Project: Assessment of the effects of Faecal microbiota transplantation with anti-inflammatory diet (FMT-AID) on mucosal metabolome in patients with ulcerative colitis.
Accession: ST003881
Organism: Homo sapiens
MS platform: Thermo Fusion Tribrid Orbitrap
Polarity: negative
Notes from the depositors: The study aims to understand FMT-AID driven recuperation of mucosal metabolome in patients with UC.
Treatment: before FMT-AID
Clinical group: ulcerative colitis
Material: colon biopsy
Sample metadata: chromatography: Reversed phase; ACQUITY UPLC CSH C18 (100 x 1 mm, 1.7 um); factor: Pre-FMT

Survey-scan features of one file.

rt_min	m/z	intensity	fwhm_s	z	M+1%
2.13	357.0558	1.5e5	14	-	-
2.13	347.0738	1.3e5	16	1	12
2.13	200.0564	1.3e5	14	-	-
2.13	342.9879	1.2e5	16	-	-
2.13	110.0247	1.1e5	14	-	-
2.13	306.0687	8.5e4	18	-	-
2.13	306.0481	8.0e4	20	-	-
2.13	152.0350	6.3e4	16	-	-
2.13	540.0444	6.0e4	11	-	-
2.13	275.0527	4.8e4	14	-	-
2.13	503.0931	4.7e4	14	-	-
2.13	344.9880	3.1e4	14	-	-
2.13	328.0405	3.1e4	14	-	-
2.13	363.0216	2.9e4	11	-	-
2.13	72.2668	2.6e4	13	-	-
2.13	332.0549	2.6e4	20	-	-
2.13	335.0737	2.4e4	13	-	-
2.13	487.1328	2.2e4	7	-	-
2.13	350.0655	2.0e4	16	-	-
2.13	432.1268	1.9e4	13	-	-
2.13	329.0218	1.8e4	11	-	-
2.13	379.9536	1.8e4	11	-	-
2.16	379.0378	1.1e5	13	-	-
2.16	327.0241	7.6e4	16	-	-
2.16	269.0590	7.5e4	16	-	-
2.16	377.9566	5.9e4	18	-	-
2.16	259.0075	4.7e4	39	-	-
2.16	245.9473	3.6e4	58	-	-
2.16	404.9758	3.5e4	14	-	-
2.16	437.9680	2.9e4	9	-	-
2.16	488.0016	2.3e4	9	-	-
2.16	370.9754	2.3e4	14	-	-
2.16	383.9912	2.2e4	9	-	-
2.16	186.9037	2.0e4	9	-	-
2.19	75.0086	1.8e5	137	-	-
2.19	243.0566	8.1e4	13	-	-
2.19	306.0500	6.1e4	14	-	-
2.19	197.8080	6.0e4	7	-	-
2.19	231.0989	5.9e4	11	-	-
2.19	289.0606	5.7e4	11	-	-
2.19	213.0017	3.7e4	46	-	-
2.19	455.9730	3.7e4	11	-	-
2.19	367.9276	3.6e4	16	-	-
2.19	369.9249	2.5e4	11	-	-
2.22	473.0747	1.5e5	16	1	15
2.22	280.9894	2.8e4	39	-	-
2.22	271.0575	2.6e4	53	-	-
2.22	541.0626	2.2e4	7	-	-
2.25	347.1102	9.9e4	7	-	-
2.25	185.9626	7.8e4	12	-	-
2.25	173.0088	3.1e4	9	-	-
2.28	171.0274	2.1e5	9	-	-
2.28	333.0522	8.9e4	9	-	-
2.28	247.9627	7.0e4	11	-	-
2.28	202.9653	7.0e4	11	-	-
2.28	191.9461	6.0e4	37	-	-
2.28	345.0628	4.8e4	19	-	-
2.28	189.0598	3.5e4	25	-	-
2.28	373.0310	2.6e4	18	-	-
2.28	327.0103	2.5e4	115	-	-
2.28	353.0789	2.3e4	14	-	-
2.28	232.9981	2.2e4	7	-	-
2.28	170.0458	2.1e4	34	-	-
2.28	322.0193	2.0e4	16	-	-
2.28	237.9339	2.0e4	9	-	-
2.28	112.0152	1.9e4	153	-	-
2.28	145.0617	1.8e4	56	-	-
2.31	360.0996	2.2e5	14	1	9
2.31	363.1078	1.9e5	12	1	11
2.31	374.1211	8.3e4	9	-	-
2.31	155.0097	5.3e4	89	-	-
2.31	317.0211	5.2e4	18	-	-
2.31	428.0870	4.3e4	14	-	-
2.31	98.0247	4.2e4	200	-	-
2.31	431.0952	3.4e4	14	-	-
2.31	432.0299	3.4e4	14	-	-
2.31	316.1095	3.3e4	10	-	-
2.31	423.0952	3.3e4	14	-	-
2.31	285.0307	2.9e4	19	-	-
2.31	178.0370	2.5e4	12	-	-
2.31	380.0979	2.4e4	12	-	-
2.31	377.0900	2.4e4	12	-	-
2.31	150.0229	1.9e4	39	-	-
2.31	162.0771	1.9e4	12	-	-
2.31	188.0178	1.9e4	7	-	-
2.31	230.0125	1.9e4	12	-	-
2.31	445.1887	1.7e4	9	-	-
2.31	559.1821	1.7e4	9	-	-
2.34	276.0179	2.8e5	18	1	7
2.34	129.9757	1.4e5	42	-	-
2.34	491.1944	1.3e5	12	1	21
2.34	412.0616	1.2e5	16	1	20
2.34	213.0099	9.2e4	14	-	-
2.34	474.0924	7.4e4	14	-	-
2.34	443.0141	6.3e4	18	-	-
2.34	231.0201	5.6e4	16	-	-
2.34	145.0141	5.2e4	91	-	-
2.34	412.0709	4.2e4	14	-	-
2.34	238.9130	3.7e4	28	-	-
2.34	265.9891	3.7e4	18	-	-
2.34	260.0456	3.7e4	14	-	-
2.34	319.0000	3.4e4	19	-	-
2.34	508.1845	3.0e4	9	-	-
2.34	344.0057	2.8e4	18	-	-
2.34	404.1099	2.7e4	10	-	-
2.34	396.0762	2.7e4	10	-	-
2.34	173.0091	2.6e4	14	-	-
2.34	198.0747	2.6e4	14	-	-
2.34	293.0080	2.4e4	16	-	-
2.34	522.9957	2.3e4	14	-	-
2.34	284.0260	2.3e4	16	-	-
2.34	102.0196	2.2e4	324	-	-
2.34	191.0156	2.1e4	12	-	-
2.34	361.1075	2.1e4	10	-	-
2.34	194.9274	1.9e4	94	-	-
2.36	275.0104	2.7e5	19	1	6
2.36	321.0157	2.1e5	19	-	-
2.36	189.0405	1.9e5	18	1	8
2.36	88.0403	1.8e5	14	-	-
2.36	198.0383	1.2e5	16	-	-
2.36	157.0141	9.2e4	16	-	-
2.36	161.9135	6.5e4	25	-	-
2.36	201.9061	5.6e4	57	-	-
2.36	103.9201	5.5e4	110	-	-
2.36	213.1245	5.2e4	26	-	-
2.36	215.0286	4.5e4	14	-	-
2.36	326.9815	4.0e4	19	-	-
2.36	159.0105	3.5e4	96	-	-
2.36	112.9991	3.3e4	170	-	-
2.36	360.0633	3.1e4	9	-	-
2.36	476.1105	2.7e4	12	-	-
2.36	128.0716	2.5e4	24	-	-
2.36	319.0362	2.2e4	14	-	-
2.36	338.0061	2.0e4	18	-	-
2.36	350.0708	2.0e4	10	-	-
2.36	231.1351	1.9e4	23	-	-
2.36	274.0228	1.8e4	12	-	-
2.39	181.9376	6.9e4	43	-	-
2.39	389.0034	4.1e4	21	-	-
2.39	280.0138	3.9e4	23	-	-
2.39	113.0243	3.4e4	329	-	-
2.39	264.9812	3.2e4	16	-	-
2.39	152.9861	2.5e4	55	-	-
2.39	342.9976	2.3e4	18	-	-
2.39	188.0096	2.3e4	12	-	-
2.39	292.0004	2.3e4	18	-	-
2.39	456.9910	1.7e4	16	-	-
2.42	199.9812	1.0e5	26	-	-
2.42	326.9722	4.7e4	21	-	-
2.42	324.9926	3.0e4	16	-	-
2.42	346.9407	2.4e4	18	-	-
2.42	161.0090	2.1e4	37	-	-
2.42	438.9859	1.7e4	10	-	-
2.42	346.0059	1.7e4	18	-	-
2.45	336.0608	1.4e5	24	1	11
2.45	116.9294	1.1e5	52	-	-
2.45	158.9409	2.8e4	70	-	-
2.45	229.9762	2.8e4	14	-	-
2.45	234.9626	2.1e4	36	-	-
2.45	212.9806	2.1e4	31	-	-
2.45	104.0207	1.9e4	68	-	-
2.45	151.0226	1.9e4	57	-	-
2.45	292.9264	1.8e4	12	-	-
2.48	171.9468	4.6e4	94	-	-
2.48	187.8609	3.6e4	85	-	-
2.48	212.9736	2.9e4	10	-	-
2.48	138.9874	2.3e4	101	-	-
2.48	274.9732	2.0e4	25	-	-
2.51	182.9910	2.0e5	40	-	-
2.51	159.9390	1.4e5	81	-	-
2.51	252.9165	4.8e4	85	-	-
2.51	214.9288	3.8e4	33	-	-
2.51	234.9531	2.5e4	36	-	-
2.51	203.9460	2.5e4	44	-	-
2.51	222.8298	1.8e4	24	-	-
2.54	116.9300	7.4e4	89	-	-
2.54	161.9355	6.1e4	75	-	-
2.54	155.8655	5.0e4	90	-	-
2.54	357.9246	4.5e4	23	-	-
2.54	172.9622	4.4e4	37	-	-
2.54	145.9235	3.4e4	97	-	-
2.54	233.9030	2.5e4	21	-	-
2.54	288.1205	2.4e4	21	-	-
2.54	224.9214	2.3e4	80	-	-
2.54	189.8580	2.3e4	89	-	-
2.54	216.0448	2.2e4	12	-	-
2.54	244.9617	2.1e4	40	-	-
2.54	224.8269	1.9e4	24	-	-
2.54	422.9545	1.8e4	73	-	-
2.54	162.9336	1.8e4	103	-	-
2.54	147.0661	1.7e4	12	-	-
2.57	153.8685	8.2e4	94	-	-
2.57	259.8164	5.7e4	87	-	-
2.57	113.9262	5.0e4	111	-	-
2.57	101.9337	3.2e4	135	-	-
2.57	277.8425	2.8e4	23	-	-
2.57	256.9094	1.7e4	19	-	-
2.60	257.8194	2.0e5	85	-	-
2.60	255.8224	1.9e5	85	-	-
2.60	554.1241	4.0e4	42	-	-
